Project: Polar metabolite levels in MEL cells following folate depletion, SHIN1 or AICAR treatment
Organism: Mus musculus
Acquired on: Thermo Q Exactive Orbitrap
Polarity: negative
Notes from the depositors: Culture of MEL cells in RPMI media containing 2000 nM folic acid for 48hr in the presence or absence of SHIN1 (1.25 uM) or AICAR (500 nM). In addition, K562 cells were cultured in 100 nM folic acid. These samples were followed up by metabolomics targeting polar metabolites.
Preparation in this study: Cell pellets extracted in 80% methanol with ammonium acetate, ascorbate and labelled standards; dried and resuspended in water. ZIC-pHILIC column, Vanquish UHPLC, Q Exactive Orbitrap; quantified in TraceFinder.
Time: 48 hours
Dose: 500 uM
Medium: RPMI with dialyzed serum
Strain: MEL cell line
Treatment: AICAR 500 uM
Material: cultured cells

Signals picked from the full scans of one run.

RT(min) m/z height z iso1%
3.31 349.058 2.3e5 - -
3.31 99.045 1.2e5 - -
3.31 187.013 1.1e5 - -
3.31 335.042 9.1e4 - -
3.34 196.061 3.5e5 - -
3.34 158.046 3.2e5 - -
3.34 299.041 2.5e5 - -
3.34 124.040 2.3e5 - -
3.34 171.030 1.6e5 - -
3.34 229.083 1.2e5 - -
3.34 168.975 1.1e5 - -
3.34 170.993 8.7e4 - -
3.34 372.971 8.2e4 - -
3.36 257.030 3.9e5 - -
3.36 317.051 3.2e5 - -
3.36 351.057 2.8e5 - -
3.36 345.063 2.0e5 - -
3.36 259.057 1.4e5 - -
3.36 158.022 1.3e5 - -
3.36 114.936 1.2e5 - -
3.36 285.061 8.4e4 - -
3.36 291.052 7.9e4 - -
3.36 303.072 7.9e4 - -
3.36 377.084 7.8e4 - -
3.38 320.067 8.3e5 - -
3.38 420.078 1.2e5 - -
3.38 439.100 9.0e4 - -
3.38 132.002 8.2e4 - -
3.38 421.002 7.7e4 - -
3.41 151.051 5.4e5 - -
3.41 365.036 4.2e5 1 14
3.41 213.001 3.7e5 - -
3.41 187.031 2.4e5 - -
3.41 253.019 2.3e5 - -
3.41 86.025 2.0e5 - -
3.41 166.998 1.9e5 - -
3.41 135.024 1.9e5 - -
3.41 261.025 1.9e5 - -
3.41 247.026 1.6e5 - -
3.41 218.030 1.4e5 - -
3.41 277.056 1.2e5 - -
3.41 128.011 1.1e5 - -
3.41 365.092 9.4e4 - -
3.41 152.986 7.1e4 - -
3.43 230.030 4.7e5 - -
3.43 124.051 3.2e5 - -
3.43 290.944 2.6e5 - -
3.43 300.072 1.8e5 - -
3.43 117.055 1.3e5 - -
3.43 116.983 9.2e4 - -
3.43 234.062 9.2e4 - -
3.43 325.184 8.9e4 - -
3.43 463.089 7.7e4 - -
3.45 408.095 8.2e5 - -
3.45 419.064 5.9e5 - -
3.45 163.025 5.4e5 - -
3.45 77.024 3.0e5 - -
3.45 138.019 2.9e5 - -
3.45 293.068 2.6e5 - -
3.45 82.030 2.4e5 - -
3.45 254.030 2.0e5 - -
3.45 314.088 1.0e5 - -
3.45 275.058 7.1e4 - -
3.48 91.040 1.0e6 - -
3.48 87.009 5.1e5 - -
3.48 306.088 3.8e5 - -
3.48 207.051 2.6e5 - -
3.48 273.072 2.1e5 - -
3.48 422.057 1.3e5 - -
3.48 168.954 1.1e5 - -
3.48 94.030 1.1e5 - -
3.48 165.030 1.0e5 - -
3.48 360.074 8.4e4 - -
3.50 405.028 8.5e5 1 14
3.50 152.980 7.9e5 1 8
3.50 230.067 6.5e5 - -
3.50 107.061 3.6e5 - -
3.50 430.055 2.8e5 - -
3.50 217.035 2.4e5 - -
3.50 74.001 2.3e5 - -
3.50 129.055 2.1e5 - -
3.50 73.029 2.0e5 - -
3.50 321.082 1.5e5 - -
3.50 329.062 9.8e4 - -
3.50 301.018 8.4e4 - -
3.50 194.045 7.1e4 - -
3.53 202.035 9.7e5 1 10
3.53 275.040 5.4e5 - -
3.53 120.038 3.2e5 - -
3.53 619.039 2.3e5 - -
3.53 277.073 1.8e5 - -
3.53 242.078 1.4e5 - -
3.53 491.084 1.1e5 - -
3.53 301.104 9.4e4 - -
3.53 433.110 8.9e4 - -
3.53 268.046 8.1e4 - -
3.53 127.051 8.0e4 - -
3.55 203.008 2.9e5 - -
3.55 209.061 1.7e5 - -
3.55 317.015 1.3e5 - -
